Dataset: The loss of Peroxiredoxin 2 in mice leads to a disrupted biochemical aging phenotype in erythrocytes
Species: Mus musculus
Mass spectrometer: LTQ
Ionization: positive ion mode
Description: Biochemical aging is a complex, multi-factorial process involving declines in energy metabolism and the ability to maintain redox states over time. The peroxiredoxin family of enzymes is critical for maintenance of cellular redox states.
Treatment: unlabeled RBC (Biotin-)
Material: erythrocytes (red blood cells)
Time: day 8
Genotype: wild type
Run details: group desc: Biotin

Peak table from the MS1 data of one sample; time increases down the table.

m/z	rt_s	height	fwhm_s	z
620.6	361	4.8e4	2	-
840.3	361	4.1e4	2	1
433.3	361	4.0e4	3	-
818.2	361	4.0e4	3	-
403.3	361	3.4e4	3	-
517.4	361	2.9e4	5	-
526.1	361	2.1e4	5	-
635.7	361	9.4e3	6	-
524.2	361	6.1e4	3	-
863.0	361	4.2e4	2	-
611.8	361	3.8e4	3	-
859.8	361	3.2e4	3	-
714.2	361	2.3e4	6	-
871.5	361	1.9e4	8	-
656.7	361	1.5e4	3	-
865.5	361	1.4e4	4	-
485.3	361	4.4e4	3	-
838.3	361	4.1e4	2	-
507.4	361	2.9e4	4	-
472.2	361	2.0e4	8	-
497.2	361	1.9e4	6	-
628.4	361	1.4e4	4	-
832.9	362	3.0e4	5	-
674.6	362	2.1e4	3	-
480.4	362	1.4e4	3	-
987.4	362	9.1e3	6	-
757.7	362	7.1e4	3	-
681.8	362	5.3e4	3	-
523.8	362	3.7e4	8	-
525.2	362	1.6e4	4	-
912.9	362	9.8e3	4	-
356.3	363	5.4e4	16	-
129.1	363	4.0e4	14	-
172.2	363	3.0e4	3	-
756.7	363	3.0e4	2	-
942.9	363	7.9e3	3	-
123.2	363	2.1e4	3	-
749.5	363	2.0e4	4	-
374.2	363	1.9e4	5	-
790.6	363	1.9e4	3	-
